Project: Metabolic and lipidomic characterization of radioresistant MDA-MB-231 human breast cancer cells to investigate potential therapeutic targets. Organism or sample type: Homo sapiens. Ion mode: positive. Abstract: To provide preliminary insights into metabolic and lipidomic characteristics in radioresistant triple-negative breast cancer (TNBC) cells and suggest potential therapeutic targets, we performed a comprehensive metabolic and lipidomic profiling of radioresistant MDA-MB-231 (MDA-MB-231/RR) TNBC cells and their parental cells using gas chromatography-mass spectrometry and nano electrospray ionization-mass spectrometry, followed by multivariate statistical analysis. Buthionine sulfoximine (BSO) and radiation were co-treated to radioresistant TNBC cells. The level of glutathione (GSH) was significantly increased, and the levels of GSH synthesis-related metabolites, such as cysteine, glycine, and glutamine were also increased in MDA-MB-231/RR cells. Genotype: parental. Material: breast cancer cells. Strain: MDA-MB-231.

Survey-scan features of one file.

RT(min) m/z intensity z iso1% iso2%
0.42 825.3 2.1e4 - - -
0.42 811.5 1.9e4 1 77 -
0.42 769.3 1.9e4 - - -
0.42 704.3 1.8e4 - - -
0.42 792.0 1.7e4 - - -
0.42 816.5 2.7e4 - - -
0.42 585.1 2.6e4 - - -
0.42 1068.5 2.1e4 - - -
0.42 591.7 2.0e4 - - -
0.42 769.7 1.8e4 - - -
0.42 757.7 1.8e4 - - -
0.42 1041.0 1.6e4 - - -
0.42 759.5 2.9e4 - - -
0.42 608.1 2.2e4 - - -
0.42 642.9 1.7e4 - - -
0.43 985.3 2.4e4 - - -
0.43 1034.7 2.1e4 - - -
0.43 532.4 1.8e4 - - -
0.43 763.4 1.8e4 - - -
0.43 735.5 1.7e4 - - -
0.43 583.1 1.7e4 - - -
0.43 631.0 1.7e4 - - -
0.43 609.2 3.4e4 - - -
0.43 800.0 3.3e4 - - -
0.43 684.1 2.3e4 - - -
0.43 790.9 2.1e4 - - -
0.43 806.3 1.9e4 - - -
0.43 895.4 1.9e4 - - -
0.43 752.4 1.6e4 - - -
0.43 1032.5 1.6e4 - - -
0.43 768.5 2.8e4 - - -
0.43 733.2 2.5e4 - - -
0.43 585.2 2.4e4 - - -
0.43 986.6 2.1e4 - - -
0.43 770.5 1.7e4 - - -
0.43 773.0 1.7e4 - - -
0.43 784.6 3.4e4 - - -
0.43 758.1 2.8e4 - - -
0.43 598.9 2.6e4 1 36 -
0.43 641.4 1.8e4 - - -
0.43 780.4 1.7e4 - - -
0.43 565.1 1.7e4 - - -
0.43 730.7 1.6e4 - - -
0.43 585.5 1.6e4 - - -
0.43 625.3 2.9e4 1 63 -
0.43 576.2 2.3e4 - - -
0.43 627.7 2.0e4 - - -
0.43 625.8 1.8e4 - - -
0.43 586.2 1.7e4 - - -
0.43 623.7 1.6e4 - - -
0.43 1031.7 1.6e4 - - -
0.44 508.7 2.3e4 - - -
0.44 1026.8 2.0e4 - - -
0.44 747.7 1.9e4 - - -
0.44 835.3 1.8e4 - - -
0.44 687.5 1.7e4 - - -
0.44 782.6 3.3e4 - - -
0.44 608.8 3.3e4 - - -
0.44 821.1 2.4e4 - - -
0.44 830.6 1.9e4 - - -
0.44 612.6 1.8e4 - - -
0.44 784.4 3.3e4 - - -
0.44 822.8 2.7e4 - - -
0.44 564.1 2.2e4 - - -
0.44 798.6 2.1e4 - - -
0.44 591.0 2.1e4 - - -
0.44 624.4 1.7e4 - - -
0.44 687.0 1.7e4 - - -
0.44 1169.3 1.7e4 - - -
0.44 1014.3 3.1e4 1 47 -
0.44 746.8 2.2e4 - - -
0.44 773.7 1.9e4 - - -
0.44 754.6 1.7e4 - - -
0.44 1157.5 1.7e4 - - -
0.45 578.1 2.7e4 - - -
0.45 577.0 2.4e4 - - -
0.45 790.1 2.4e4 - - -
0.45 706.5 1.9e4 - - -
0.45 600.7 1.9e4 - - -
0.45 848.7 1.7e4 1 86 -
0.45 795.6 1.7e4 - - -
0.45 564.5 1.9e4 - - -
0.45 1033.7 1.6e4 - - -
0.45 685.1 2.3e4 - - -
0.45 719.4 2.2e4 - - -
0.45 1041.8 2.2e4 - - -
0.45 617.0 2.0e4 - - -
0.45 1039.4 1.9e4 - - -
0.45 944.0 1.9e4 - - -
0.45 783.6 2.5e4 - - -
0.45 798.9 2.1e4 - - -
0.45 1167.8 2.1e4 - - -
0.45 617.0 1.9e4 - - -
0.45 768.4 1.7e4 - - -
0.45 783.5 3.2e4 - - -
0.45 789.7 3.0e4 - - -
0.45 1036.0 2.4e4 - - -
0.45 575.9 2.4e4 - - -
0.45 806.5 2.2e4 1 64 -
0.45 718.8 2.1e4 - - -
